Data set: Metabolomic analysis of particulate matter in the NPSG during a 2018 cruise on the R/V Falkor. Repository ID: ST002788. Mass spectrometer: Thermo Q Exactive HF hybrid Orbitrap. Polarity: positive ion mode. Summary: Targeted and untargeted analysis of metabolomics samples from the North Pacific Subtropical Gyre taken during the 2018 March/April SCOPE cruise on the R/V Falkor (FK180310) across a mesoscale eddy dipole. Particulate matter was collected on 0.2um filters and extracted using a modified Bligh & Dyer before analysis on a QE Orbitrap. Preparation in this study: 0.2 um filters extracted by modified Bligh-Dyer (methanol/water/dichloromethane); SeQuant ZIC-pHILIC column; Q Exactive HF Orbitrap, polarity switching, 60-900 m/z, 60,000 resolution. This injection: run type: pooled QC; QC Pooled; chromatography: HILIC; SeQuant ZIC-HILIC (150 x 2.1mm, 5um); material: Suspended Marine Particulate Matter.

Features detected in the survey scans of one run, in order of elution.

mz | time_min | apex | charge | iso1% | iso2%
591.859 | 20.88 | 1.8e5 | - | - | -
99.045 | 20.88 | 1.0e5 | - | - | -
294.913 | 20.88 | 7.5e4 | - | - | -
234.077 | 20.91 | 1.5e5 | - | - | -
188.949 | 20.91 | 1.2e5 | - | - | -
478.840 | 20.91 | 8.9e4 | - | - | -
267.121 | 20.91 | 7.8e4 | - | - | -
91.055 | 20.91 | 7.7e4 | - | - | -
103.051 | 20.93 | 1.1e5 | - | - | -
209.942 | 20.93 | 9.3e4 | - | - | -
125.096 | 20.93 | 8.5e4 | - | - | -
544.829 | 20.94 | 1.9e5 | - | - | -
845.276 | 20.94 | 1.2e5 | - | - | -
227.970 | 20.94 | 7.9e4 | - | - | -
731.762 | 20.96 | 1.9e5 | - | - | -
766.806 | 20.96 | 1.6e5 | - | - | -
455.864 | 20.97 | 2.3e5 | - | - | -
638.778 | 20.97 | 1.8e5 | - | - | -
782.738 | 20.97 | 1.7e5 | - | - | -
111.092 | 20.97 | 7.9e4 | - | - | -
664.850 | 20.99 | 1.8e5 | - | - | -
594.832 | 20.99 | 1.3e5 | - | - | -
237.110 | 20.99 | 1.2e5 | - | - | -
152.948 | 20.99 | 1.1e5 | - | - | -
783.776 | 20.99 | 8.9e4 | - | - | -
444.873 | 21.00 | 1.3e5 | - | - | -
740.817 | 21.00 | 1.3e5 | - | - | -
708.312 | 21.00 | 1.2e5 | 2 | 85 | -
863.815 | 21.00 | 1.2e5 | - | - | -
846.750 | 21.00 | 1.1e5 | - | - | -
586.820 | 21.00 | 1.0e5 | - | - | -
239.126 | 21.00 | 9.4e4 | - | - | -
660.780 | 21.00 | 9.1e4 | - | - | -
792.293 | 21.02 | 2.2e5 | - | - | -
874.305 | 21.02 | 1.2e5 | - | - | -
719.303 | 21.02 | 1.2e5 | - | - | -
549.368 | 21.02 | 1.0e5 | - | - | -
488.833 | 21.03 | 2.7e5 | - | - | -
697.822 | 21.03 | 2.0e5 | - | - | -
635.321 | 21.03 | 1.6e5 | - | - | -
